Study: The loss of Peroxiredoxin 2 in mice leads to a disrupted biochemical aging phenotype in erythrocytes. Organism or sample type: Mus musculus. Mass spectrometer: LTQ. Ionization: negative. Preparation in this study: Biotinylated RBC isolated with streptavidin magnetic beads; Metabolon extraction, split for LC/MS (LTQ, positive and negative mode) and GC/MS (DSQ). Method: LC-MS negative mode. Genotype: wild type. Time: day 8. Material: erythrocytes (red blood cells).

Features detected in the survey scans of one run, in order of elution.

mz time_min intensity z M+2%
244.2 1.07 1.7e3 - -
338.1 1.10 5.0e3 1 -
251.0 1.10 3.4e3 - -
196.2 1.11 5.0e3 - -
234.9 1.11 3.2e3 - -
251.2 1.11 1.4e3 - -
302.2 1.12 3.6e3 - -
631.0 1.12 1.7e3 1 -
330.5 1.12 1.5e3 - -
300.4 1.12 1.5e3 - -
148.1 1.13 6.4e3 - -
212.2 1.13 4.9e3 - -
325.1 1.13 4.8e3 1 -
247.0 1.13 2.0e3 - -
327.0 1.13 1.6e3 - -
226.1 1.13 1.6e3 - -
246.3 1.13 1.6e3 - -
341.2 1.13 1.6e3 - -
423.0 1.13 1.6e3 - -
249.1 1.14 1.6e3 - -
239.1 1.18 1.8e3 - -
244.3 1.18 1.7e3 - -
364.2 1.19 4.4e3 1 -
181.0 1.22 8.0e3 - -
219.0 1.22 4.9e3 - -
293.1 1.22 3.0e3 - -
194.4 1.22 2.0e3 - -
235.0 1.22 1.7e3 - -
309.1 1.22 1.6e3 - -
320.5 1.22 1.4e3 - -
528.1 1.25 1.5e3 1 -
328.2 1.25 1.3e3 - -
244.9 1.26 2.7e3 - -
566.1 1.26 2.4e3 1 -
326.1 1.27 2.1e3 - -
268.0 1.27 1.5e3 - -
214.1 1.28 7.4e3 - -
359.1 1.28 2.8e3 1 -
355.1 1.28 2.1e3 1 -
264.0 1.28 1.8e3 - -
336.6 1.28 1.5e3 - -
748.2 1.29 2.5e3 1 27
251.9 1.29 2.2e3 - -
373.4 1.29 1.6e3 - -
696.5 1.30 1.7e3 - -
993.6 1.32 7.7e3 - -
540.2 1.32 3.8e3 - -
697.8 1.32 2.0e3 - -
679.3 1.32 1.9e3 - -
745.2 1.32 1.5e3 - -
707.0 1.32 1.4e3 - -
692.1 1.32 2.9e3 1 24
757.7 1.32 1.4e3 1 -
274.1 1.34 9.7e3 1 -
224.2 1.34 5.7e3 - -
329.2 1.34 1.8e3 - -
300.4 1.34 1.6e3 - -
316.9 1.35 1.6e3 - -
330.6 1.35 1.7e3 - -
243.2 1.36 4.1e3 - -
328.2 1.36 2.8e3 - -
466.1 1.37 4.7e3 1 -
144.3 1.37 3.8e3 - -
407.0 1.37 2.7e3 - -
246.1 1.37 1.8e3 - -
408.1 1.37 1.5e3 1 -
247.0 1.37 1.4e3 - -
222.9 1.39 5.1e3 - -
240.1 1.39 1.3e3 - -
266.3 1.40 1.6e3 - -
216.2 1.40 1.6e3 - -
266.9 1.41 7.1e3 1 -
402.4 1.41 3.1e3 1 -
289.3 1.41 2.5e3 1 -
420.2 1.41 2.3e3 - -
376.1 1.41 2.3e3 - -
233.1 1.41 2.1e3 - -
222.2 1.41 1.8e3 - -
459.1 1.41 1.6e3 - -
559.2 1.41 1.5e3 - -
194.1 1.41 7.7e3 - -
217.0 1.41 2.9e3 - -
193.0 1.41 2.4e3 - -
191.1 1.41 2.0e3 - -
130.2 1.42 6.6e3 - -
301.0 1.42 2.7e3 - -
372.7 1.42 2.3e3 - -
270.1 1.43 2.7e3 - -
285.8 1.43 1.7e3 - -
286.9 1.43 1.6e3 - -
377.0 1.44 1.2e4 1 10
207.1 1.44 2.9e3 - -
308.0 1.44 1.7e3 - -
156.2 1.44 1.6e3 - -
285.2 1.44 1.5e3 - -
286.3 1.44 1.3e3 - -
252.1 1.44 1.4e3 - -
259.0 1.47 2.1e3 - -
239.2 1.47 2.1e3 - -
254.5 1.49 7.6e3 - -
316.4 1.50 2.0e3 - -
267.1 1.51 6.3e3 1 -
228.0 1.51 5.1e3 - -
302.1 1.51 3.0e3 - -
378.2 1.52 2.4e3 - -
244.1 1.52 2.2e3 - -
363.1 1.53 4.9e3 - -
242.2 1.53 1.6e3 - -
266.6 1.53 1.6e3 - -
355.0 1.54 2.7e3 - -
237.1 1.54 2.7e3 - -
300.4 1.54 1.5e3 - -
473.1 1.55 1.4e3 - -
244.9 1.57 3.0e3 - -
316.5 1.57 1.7e3 - -
266.5 1.59 1.5e3 - -
236.2 1.60 3.5e3 - -
160.2 1.62 2.2e3 - -
182.9 1.64 1.0e4 - -
167.1 1.64 5.6e3 - -
193.1 1.65 2.5e3 - -
250.5 1.66 1.7e3 - -
662.1 1.67 4.4e3 1 -
190.2 1.67 3.0e3 - -
120.2 1.67 2.4e3 - -
398.2 1.67 2.3e3 1 -
380.8 1.67 1.8e3 1 -
363.3 1.67 1.4e3 - -
443.2 1.69 1.7e3 1 -
251.0 1.70 3.8e3 - -
443.0 1.70 2.1e3 1 -
282.3 1.70 2.0e3 - -
663.2 1.71 1.6e3 1 -
328.4 1.71 1.5e3 - -
156.4 1.72 2.4e3 - -
202.3 1.72 1.7e3 - -
316.7 1.72 1.3e3 - -
383.2 1.73 1.9e3 - -
513.3 1.73 1.4e3 - -
256.2 1.73 7.8e3 - -
485.2 1.73 1.3e3 1 -
397.1 1.76 1.5e3 1 -
341.0 1.77 1.6e3 - -
250.4 1.77 1.5e3 - -
144.3 1.79 3.5e3 - -
518.7 1.79 2.7e3 - -
457.0 1.79 2.1e3 1 25
434.2 1.80 8.2e3 - -
498.0 1.80 1.6e3 1 -
120.3 1.81 3.0e3 - -
250.9 1.81 1.6e3 - -
330.2 1.83 1.8e3 - -
387.0 1.83 1.9e3 - -
192.1 1.84 2.2e3 - -
341.2 1.84 1.9e3 - -
328.5 1.84 1.8e3 - -
330.6 1.85 1.5e3 - -
327.1 1.85 1.4e3 - -
216.2 1.86 1.4e3 - -
272.1 1.86 1.8e3 - -
316.5 1.86 1.8e3 - -
278.3 1.87 1.7e3 - -
570.3 1.87 1.3e3 - -
323.9 1.88 2.2e3 - -
363.0 1.89 1.7e3 - -
519.0 1.89 1.7e3 1 -
239.1 1.89 5.6e3 - -
480.7 1.89 3.9e3 1 16
480.0 1.89 3.3e3 - -
479.0 1.89 2.8e3 - -
208.1 1.89 2.3e3 - -
630.3 1.89 1.5e3 - -
233.8 1.90 1.4e4 1 -
217.2 1.90 6.6e3 - -
170.3 1.90 5.9e3 - -
367.3 1.90 5.8e3 1 11
233.1 1.90 4.8e3 - -
343.9 1.90 3.7e3 - -
268.0 1.90 3.1e3 - -
562.2 1.90 2.3e3 1 -
715.2 1.90 2.3e3 - -
578.1 1.90 2.0e3 - -
257.2 1.92 1.8e3 - -
156.5 1.92 3.0e3 - -
377.3 1.92 2.2e3 - -
443.0 1.92 2.2e3 - -
223.1 1.93 5.8e3 1 -
295.2 1.93 3.7e3 1 -
120.3 1.93 3.0e3 - -
758.2 1.93 1.8e3 - -
328.9 1.94 2.4e3 - -
222.3 1.95 1.6e3 - -
221.1 1.95 4.1e3 - -
373.1 1.96 1.3e3 - -
178.1 1.97 8.0e3 - -
144.3 1.98 3.2e3 - -
373.4 1.99 1.5e3 - -
286.5 2.00 1.3e3 - -
142.2 2.01 1.3e3 - -
132.2 2.02 3.9e3 - -
